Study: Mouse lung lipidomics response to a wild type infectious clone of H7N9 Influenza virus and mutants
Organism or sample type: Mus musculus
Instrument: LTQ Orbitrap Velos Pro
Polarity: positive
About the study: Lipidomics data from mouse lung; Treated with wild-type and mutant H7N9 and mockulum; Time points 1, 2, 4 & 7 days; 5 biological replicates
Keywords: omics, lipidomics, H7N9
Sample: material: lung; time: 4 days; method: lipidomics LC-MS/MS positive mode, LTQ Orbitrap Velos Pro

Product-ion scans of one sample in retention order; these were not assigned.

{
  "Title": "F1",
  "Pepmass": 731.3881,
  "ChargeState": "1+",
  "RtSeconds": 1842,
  "peaks": [[183.9977,999],[713.7021,681],[633.5497,229],[671.4661,195],[675.4110,180],[714.5967,145],[590.5425,143],[184.9972,139],[686.6135,132],[713.0688,128],[646.3274,126],[615.6476,98],[471.3233,94],[668.3083,94],[546.3682,90],[621.4972,85],[687.7119,81],[643.4102,79],[293.2076,77],[559.7926,75],[429.2763,75],[577.5065,71],[339.3044,70],[341.3047,67],[685.5393,67],[487.3125,65],[545.3591,65],[655.7069,65]]
}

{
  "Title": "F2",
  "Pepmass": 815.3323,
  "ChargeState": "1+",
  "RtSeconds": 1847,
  "peaks": [[184.0720,999],[195.0348,116],[116.9673,50],[337.2729,44]]
}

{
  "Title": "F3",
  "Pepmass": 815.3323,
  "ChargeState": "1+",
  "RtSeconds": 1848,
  "peaks": [[631.6481,999],[195.0056,921],[337.2946,533],[630.6528,488],[184.0677,345],[798.6409,210],[195.9484,202],[797.6904,176],[629.7007,101],[461.2849,64],[675.6782,60]]
}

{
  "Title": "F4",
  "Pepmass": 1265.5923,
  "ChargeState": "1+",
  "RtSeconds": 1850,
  "peaks": [[644.3444,999],[643.3277,574],[645.3442,574]]
}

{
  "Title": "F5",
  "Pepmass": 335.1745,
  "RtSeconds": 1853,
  "peaks": [[279.0772,999],[243.1678,429],[271.1958,418],[223.0263,223],[277.1379,105],[215.1601,89],[281.1091,82],[213.2209,69],[279.7051,43]]
}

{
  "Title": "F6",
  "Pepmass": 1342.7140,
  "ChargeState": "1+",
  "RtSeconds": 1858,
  "peaks": [[722.3671,999],[721.3881,518],[706.3601,407],[1165.6201,285],[750.5374,273],[1246.0564,256],[720.2986,241],[1063.0452,201],[1206.2325,191],[752.6272,176],[953.4867,168],[1263.7872,165],[895.6173,147],[1325.6576,139],[498.4123,119],[712.3416,118],[691.7247,104],[1096.7507,104],[1260.8801,102],[641.5046,99],[903.8634,91],[892.7577,88],[369.1095,74],[1324.4883,71],[810.8309,71],[1229.5845,70],[1235.3763,65],[557.3976,56]]
}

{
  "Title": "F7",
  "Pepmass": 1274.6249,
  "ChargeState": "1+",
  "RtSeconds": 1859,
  "peaks": [[826.6951,999],[965.1841,598],[982.8599,396],[525.4478,341],[1186.9927,329],[988.4198,329],[990.4371,313],[1240.2225,289],[638.6473,271],[921.3906,257],[1236.6250,249],[1200.6431,208],[1187.7471,204],[1189.4828,197],[1214.4478,175],[653.6732,175],[1147.4537,143],[716.4973,136],[1144.7251,136],[1244.5160,128],[1192.6287,120],[977.5720,110],[1176.9248,107],[989.1443,98],[409.2458,87],[905.6973,77],[920.5873,76],[637.4444,63]]
}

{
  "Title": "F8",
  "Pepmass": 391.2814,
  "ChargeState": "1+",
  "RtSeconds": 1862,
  "peaks": [[279.1101,999],[148.9620,920],[113.0757,328],[260.9773,243],[167.0059,157],[71.0814,107],[373.3018,74]]
}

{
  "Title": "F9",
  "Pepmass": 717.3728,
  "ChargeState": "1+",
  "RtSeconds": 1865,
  "peaks": [[699.6010,999],[619.7294,937],[700.4691,590],[657.6598,432],[576.5850,364],[659.4811,267],[629.5443,255],[643.4231,248],[411.2668,241],[682.5374,229],[672.4209,203],[658.5560,203],[577.2610,202],[587.5310,186],[685.7281,175],[603.5184,170],[620.9250,150],[654.1412,138],[371.1722,135],[433.4494,124],[265.2634,115],[434.4665,115],[545.5793,113],[654.7428,112],[438.3992,108],[483.3989,107],[435.3845,101],[184.0320,100]]
}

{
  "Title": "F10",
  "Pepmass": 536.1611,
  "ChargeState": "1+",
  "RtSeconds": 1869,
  "peaks": [[299.0600,999],[281.0495,824],[149.0439,595],[415.0342,497],[344.9741,225],[359.0260,153],[221.0829,139],[341.0161,124],[167.0542,118],[223.0621,110],[326.9633,70],[239.0930,64],[147.0649,54],[449.1463,41]]
}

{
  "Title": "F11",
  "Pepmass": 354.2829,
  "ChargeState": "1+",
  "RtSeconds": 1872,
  "peaks": [[103.0650,999],[175.0227,705],[337.2169,346],[336.3514,104],[309.1063,48]]
}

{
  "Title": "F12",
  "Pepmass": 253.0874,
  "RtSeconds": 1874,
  "peaks": [[235.1196,999],[195.0064,941],[211.0005,863],[217.2397,357],[193.0574,218],[207.0812,216],[151.1567,145],[197.1421,136],[176.9523,111],[123.1503,89],[175.0432,88],[169.0958,85],[218.0625,60],[236.2651,60],[196.0144,50],[141.1064,46],[211.9074,45],[189.1709,44],[165.1073,43],[209.9893,41]]
}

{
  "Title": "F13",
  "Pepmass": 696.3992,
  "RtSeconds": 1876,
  "peaks": [[678.4835,999],[511.5224,625],[651.3171,605],[679.5695,531],[598.6588,419],[615.4934,374],[638.6553,238],[640.3448,233],[633.5063,227],[636.6386,224],[406.3050,218],[621.4051,191],[572.6598,161],[440.2523,148],[341.7464,137],[664.4335,132],[654.4077,125],[311.3001,119],[564.0594,118],[449.3395,114],[620.7150,106],[295.1216,96],[566.2673,93],[605.5455,89],[533.5905,87],[634.5178,86],[370.3310,86],[377.7927,83]]
}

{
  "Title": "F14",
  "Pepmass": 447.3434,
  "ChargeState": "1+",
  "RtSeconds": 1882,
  "peaks": [[289.0862,999],[141.0083,700],[431.1072,603],[307.1947,331],[429.3544,194],[99.1358,146],[430.3995,115],[391.1735,97],[148.9875,77],[384.2192,62],[389.2921,50],[387.1845,43],[402.2607,40]]
}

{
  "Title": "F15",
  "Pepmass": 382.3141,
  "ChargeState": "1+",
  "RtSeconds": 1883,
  "peaks": [[103.0823,999],[175.0726,393],[337.1891,341],[364.4172,264],[365.4411,110],[319.3057,52],[324.3097,47]]
}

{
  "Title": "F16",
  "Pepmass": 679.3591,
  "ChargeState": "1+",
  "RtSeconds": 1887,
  "peaks": [[661.5762,999],[662.4684,698],[660.9096,466],[619.4547,459],[633.6299,296],[634.7769,259],[623.4336,246],[549.4727,241],[621.5521,238],[494.4491,237],[491.3913,197],[559.4509,178],[563.5927,172],[573.5232,141],[603.5356,132],[593.4636,123],[184.1072,119],[585.6427,116],[493.2464,112],[616.3782,110],[520.5145,108],[515.3284,107],[620.5599,107],[618.3919,102],[490.7077,100],[519.4367,99],[321.2882,99],[484.2591,96]]
}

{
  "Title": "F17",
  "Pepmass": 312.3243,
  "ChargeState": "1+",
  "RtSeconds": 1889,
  "peaks": [[312.3221,999],[294.2001,364],[267.2212,197],[295.2437,131],[276.3446,97],[284.2459,53],[253.2773,49],[252.1271,40],[270.2659,38],[183.1010,30],[254.2173,29],[238.1385,27],[152.1887,25],[226.9235,22],[234.2294,22],[226.2486,22],[123.1667,21],[178.0407,17],[277.2324,17],[111.1264,16],[255.1781,16]]
}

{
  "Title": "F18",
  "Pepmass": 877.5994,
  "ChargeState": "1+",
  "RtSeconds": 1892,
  "peaks": [[219.1727,999],[336.1896,639],[364.1841,295],[163.1108,104],[554.3552,96],[498.2922,91],[470.2249,80]]
}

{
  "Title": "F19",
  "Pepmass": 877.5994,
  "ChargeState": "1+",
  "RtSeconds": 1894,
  "peaks": [[576.2686,999],[470.2522,659],[632.3838,527],[396.1530,436],[364.1646,324],[219.0948,294],[558.3084,291],[688.5179,247],[772.5259,183],[526.2653,131],[614.3816,123],[336.2101,123],[660.4604,103],[776.5371,85],[554.4399,59],[692.6366,53],[791.6361,53],[346.2582,51],[720.4727,43]]
}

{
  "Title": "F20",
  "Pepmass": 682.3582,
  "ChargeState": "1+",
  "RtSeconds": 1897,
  "peaks": [[581.2388,999],[637.3005,504],[525.1745,159],[319.2253,102]]
}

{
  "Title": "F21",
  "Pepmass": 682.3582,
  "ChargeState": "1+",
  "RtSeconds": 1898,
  "peaks": [[637.3319,999],[364.2922,267],[664.5400,172],[619.4514,90],[497.4900,71],[665.5478,48],[663.7479,42]]
}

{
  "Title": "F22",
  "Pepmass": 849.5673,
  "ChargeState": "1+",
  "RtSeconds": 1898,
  "peaks": [[219.1728,999],[336.1901,373],[163.1111,162],[364.1851,116],[346.1747,82],[184.0724,68]]
}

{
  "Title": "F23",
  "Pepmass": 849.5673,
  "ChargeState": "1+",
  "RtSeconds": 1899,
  "peaks": [[558.2350,999],[576.2477,952],[776.4603,625],[614.3499,583],[632.2651,549],[832.5566,514],[396.2575,439],[470.2865,361],[219.1112,324],[831.7472,308],[688.4935,300],[720.3970,276],[364.1973,143],[775.8167,108],[789.6328,85],[526.3243,71],[664.6999,69],[687.7009,67],[791.6649,66],[790.6757,61],[762.4106,57],[612.9889,48]]
}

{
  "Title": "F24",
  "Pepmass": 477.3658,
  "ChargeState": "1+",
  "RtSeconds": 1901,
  "peaks": [[459.4405,999],[460.2888,325],[417.2539,122],[379.3042,103],[403.1871,99],[441.4749,96],[341.2869,95],[347.2725,94],[323.1370,79],[419.3026,77],[255.1811,55],[195.0728,53],[421.2716,48],[349.3508,46],[388.1525,41]]
}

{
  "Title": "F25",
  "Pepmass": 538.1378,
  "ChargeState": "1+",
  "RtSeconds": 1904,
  "peaks": [[521.0574,999],[505.1232,324],[283.0805,110],[281.0142,100],[478.9078,82],[493.4351,80],[492.5786,59],[281.9918,53]]
}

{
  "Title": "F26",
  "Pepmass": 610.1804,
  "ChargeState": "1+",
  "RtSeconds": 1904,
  "peaks": [[355.0677,999],[285.0079,301],[221.0829,273],[299.0597,176],[281.0495,160],[149.0440,157],[239.0934,129],[400.9821,119],[415.0340,87],[418.9935,69],[344.9745,56],[266.9968,49]]
}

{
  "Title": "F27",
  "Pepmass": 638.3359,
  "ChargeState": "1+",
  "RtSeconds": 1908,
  "peaks": [[583.3149,999],[582.3228,222],[622.3490,215],[621.4523,95],[594.5009,94],[581.4713,76],[593.6410,67],[575.5192,51],[576.6420,50]]
}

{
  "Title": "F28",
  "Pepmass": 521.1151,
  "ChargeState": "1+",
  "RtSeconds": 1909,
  "peaks": [[503.4379,999],[281.0657,833],[223.1659,423],[299.0184,398],[502.5523,384],[297.1118,270],[475.3359,268],[476.3367,166],[461.4630,164],[504.5835,152],[237.2278,100],[447.4609,89],[211.1678,78],[505.2452,70],[485.5163,68],[477.2841,61],[459.5410,61],[489.5354,61],[433.3828,61],[457.4915,59],[462.7814,53],[434.3012,51],[419.4022,48],[281.9326,48],[207.1422,44],[135.0701,44],[327.3967,42],[121.0620,41]]
}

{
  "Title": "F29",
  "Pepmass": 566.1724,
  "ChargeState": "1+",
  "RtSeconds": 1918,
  "peaks": [[522.1115,999],[549.2383,539],[520.9615,154],[509.4679,114],[504.5007,111],[532.0142,93],[507.3429,87],[550.3186,85],[379.3825,77],[511.3919,72],[421.4682,69],[425.1703,62],[281.1711,59],[479.2996,48],[523.5699,48],[287.1299,45],[503.3443,44],[416.2722,44],[251.1752,43],[505.5207,40]]
}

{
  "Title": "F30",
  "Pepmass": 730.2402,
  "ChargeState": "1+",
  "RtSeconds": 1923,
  "peaks": [[429.1063,999],[445.1080,930],[371.0964,665],[667.1132,432],[355.0671,375],[297.0550,155],[222.9950,152],[281.0134,117],[519.1722,107],[341.0208,76],[206.9579,70],[184.0921,52],[315.0540,51],[651.2223,47],[371.7690,42]]
}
